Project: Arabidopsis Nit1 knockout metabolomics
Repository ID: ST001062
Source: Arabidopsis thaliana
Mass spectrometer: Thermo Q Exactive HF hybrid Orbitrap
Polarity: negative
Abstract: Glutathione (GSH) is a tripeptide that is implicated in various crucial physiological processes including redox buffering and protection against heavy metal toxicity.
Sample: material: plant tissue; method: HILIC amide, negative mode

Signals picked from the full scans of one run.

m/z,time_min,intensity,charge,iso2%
198.043,6.25,4.8e5,-,-
190.926,6.25,3.8e5,-,-
197.394,6.25,2.3e6,-,-
190.788,6.25,2.2e6,-,-
194.796,6.25,2.0e6,-,-
122.975,6.25,1.4e6,-,-
191.859,6.25,2.9e5,-,-
293.975,6.27,3.3e6,-,-
368.066,6.27,6.6e5,-,-
534.129,6.28,2.6e6,-,-
562.162,6.28,7.4e5,-,-
432.155,6.28,4.1e6,-,-
374.076,6.28,1.2e6,-,-
530.082,6.28,9.2e5,-,-
667.247,6.28,4.2e5,-,-
262.037,6.29,5.1e5,-,-
100.932,6.30,1.3e6,-,-
365.124,6.30,1.0e6,1,-
300.093,6.30,7.3e5,-,-
278.010,6.30,5.6e5,-,-
376.074,6.30,3.8e5,-,-
96.519,6.30,3.0e5,-,-
116.927,6.30,2.5e5,-,-
388.071,6.31,9.3e5,-,-
223.024,6.31,9.2e5,-,-
384.061,6.31,4.3e5,-,-
115.919,6.31,3.7e5,-,-
223.133,6.31,3.6e5,-,-
427.197,6.31,3.2e5,-,-
173.925,6.31,2.5e5,-,-
427.062,6.31,1.6e6,-,-
194.002,6.31,1.3e6,-,-
340.076,6.31,9.9e5,-,-
231.931,6.31,7.9e5,-,-
473.203,6.31,5.2e5,-,-
132.867,6.31,4.8e5,-,-
380.983,6.31,3.0e5,-,-
412.091,6.31,2.9e5,-,-
187.941,6.32,2.9e5,-,-
133.049,6.33,7.9e5,-,-
144.922,6.33,3.2e5,-,-
166.050,6.34,4.0e5,-,-
328.104,6.34,3.7e5,-,-
615.247,6.34,2.6e5,1,-
693.220,6.34,3.5e5,-,-
663.209,6.35,3.6e6,1,9
514.157,6.35,2.0e6,1,-
468.151,6.35,7.6e5,1,-
531.147,6.35,2.6e5,-,-
129.018,6.36,6.8e5,-,-
99.007,6.36,5.0e5,-,-
531.100,6.36,4.7e5,1,-
490.160,6.36,3.3e5,-,-
224.064,6.36,3.2e5,-,-
134.894,6.36,3.1e5,-,-
411.088,6.37,1.8e6,-,-
242.052,6.37,5.8e5,-,-
193.996,6.37,4.6e5,-,-
189.030,6.37,3.2e5,-,-
666.245,6.38,2.2e6,1,-
427.197,6.38,1.2e6,1,-
473.203,6.38,5.9e5,1,-
534.183,6.38,4.0e5,1,-
471.187,6.38,3.8e5,1,-
71.012,6.38,2.5e5,-,-
72.992,6.38,2.5e5,-,-
139.983,6.38,6.0e5,-,-
179.055,6.38,3.8e5,-,-
129.018,6.39,6.7e5,-,-
682.240,6.39,4.2e5,1,-
428.087,6.39,2.7e5,-,-
423.094,6.40,4.0e6,1,4
617.263,6.40,1.3e6,1,8
481.059,6.40,1.1e6,1,7
812.320,6.40,8.1e5,1,16
475.219,6.40,6.4e5,1,-
99.008,6.40,5.3e5,-,-
668.261,6.40,4.4e5,1,-
101.023,6.41,4.2e5,-,-
89.023,6.41,3.1e5,-,-
517.171,6.41,2.8e5,-,-
528.176,6.42,7.7e5,1,-
228.037,6.42,1.4e6,1,-
335.135,6.42,1.0e6,1,-
396.115,6.42,5.9e5,1,-
185.031,6.42,2.6e5,-,-
100.003,6.42,2.6e5,-,-
258.062,6.44,1.7e6,1,-
429.213,6.44,3.8e5,1,-
240.051,6.44,3.7e5,1,-
546.177,6.45,3.9e6,1,3
144.029,6.45,2.4e6,1,-
336.058,6.45,7.0e5,1,-
129.018,6.45,6.7e5,-,-
327.130,6.45,5.2e5,1,-
323.135,6.45,4.6e5,1,-
100.003,6.45,4.5e5,-,-
101.023,6.45,4.3e5,-,-
132.867,6.45,4.0e5,-,-
695.214,6.45,3.7e5,1,-
516.176,6.45,2.5e5,-,-
351.120,6.46,3.0e6,1,3
414.116,6.46,2.5e6,1,4
473.167,6.46,8.8e5,1,3
500.157,6.46,8.3e5,1,-
166.017,6.46,7.1e5,-,-
429.177,6.46,4.5e5,1,-
223.097,6.46,4.1e5,-,-
668.224,6.46,3.1e5,1,-
99.008,6.46,6.3e5,-,-
111.008,6.47,3.2e5,-,-
236.005,6.50,1.7e6,-,-
161.045,6.50,1.1e6,1,-
187.860,6.50,1.0e6,-,-
264.088,6.50,8.2e5,1,-
189.857,6.50,5.9e5,-,-
252.147,6.50,4.3e5,1,-
112.984,6.50,3.3e5,-,-
295.001,6.50,3.3e5,-,-
369.083,6.51,1.0e6,1,-
214.880,6.53,6.2e5,-,-
404.069,6.53,3.7e5,-,-
133.050,6.54,1.1e6,1,-
279.027,6.54,5.3e5,1,-
146.965,6.54,4.9e5,-,-
310.068,6.54,4.8e5,-,-
442.129,6.54,4.3e5,-,-
101.023,6.54,3.5e5,-,-
343.067,6.54,2.8e5,-,-
546.177,6.55,5.1e5,-,-
414.116,6.55,4.7e5,1,-
112.987,6.55,2.7e5,-,-
142.998,6.56,8.8e5,-,-
153.868,6.56,8.7e5,-,-
261.892,6.56,2.5e5,-,-
255.822,6.57,2.3e6,-,-
257.819,6.57,2.1e6,-,-
201.801,6.57,7.3e5,-,-
259.816,6.57,6.4e5,-,-
96.959,6.57,6.3e5,-,-
132.867,6.57,6.1e5,-,-
193.815,6.57,5.1e5,-,-
179.840,6.57,3.6e5,-,-
174.839,6.57,3.4e5,-,-
181.837,6.57,3.4e5,-,-
172.842,6.57,3.1e5,-,-
205.839,6.57,1.0e6,-,-
207.836,6.57,8.3e5,-,-
285.062,6.57,4.1e5,1,-
134.864,6.57,3.6e5,-,-
215.868,6.57,3.2e5,-,-
209.833,6.57,2.9e5,-,-
125.872,6.57,2.8e5,-,-
496.096,6.58,4.2e5,-,-
387.097,6.58,3.4e5,-,-
550.063,6.58,3.0e5,-,-
116.927,6.58,2.8e5,-,-
142.998,6.59,3.9e6,-,-
208.985,6.59,3.8e6,-,-
111.008,6.59,2.5e6,-,-
340.076,6.59,2.2e6,1,-
317.101,6.59,1.9e6,1,28
247.072,6.59,1.9e6,-,-
228.037,6.59,1.4e6,-,-
354.156,6.59,1.3e6,1,-
214.996,6.59,1.2e6,-,-
71.012,6.59,1.0e6,-,-
123.026,6.59,9.8e5,-,-
162.841,6.59,9.3e5,1,80
85.028,6.59,9.3e5,-,-
175.024,6.59,8.1e5,-,-
369.083,6.59,7.5e5,-,-
226.012,6.59,6.9e5,-,-
548.178,6.59,6.6e5,1,-
158.846,6.59,6.2e5,-,-
371.099,6.59,6.0e5,1,-
214.072,6.59,6.0e5,-,-
185.031,6.59,5.8e5,-,-
226.983,6.59,5.6e5,-,-
717.218,6.59,4.8e5,1,37
226.986,6.59,4.5e5,-,-
321.109,6.59,4.4e5,-,-
123.029,6.59,4.4e5,-,-
133.013,6.59,4.4e5,-,-
250.094,6.59,4.3e5,-,-
609.147,6.59,4.1e5,1,-
233.030,6.59,4.1e5,-,-
174.012,6.59,3.8e5,-,-
207.062,6.59,3.8e5,-,-
170.832,6.59,3.7e5,-,-
216.993,6.59,3.4e5,-,-
256.046,6.59,3.3e5,-,-
230.997,6.59,3.2e5,-,-
166.835,6.59,3.1e5,-,-
310.130,6.59,2.7e5,-,-
228.009,6.59,2.5e5,-,-
279.051,6.59,2.4e5,-,-
471.151,6.60,1.6e6,1,-
273.075,6.60,8.1e5,1,27
263.023,6.61,1.8e6,1,5
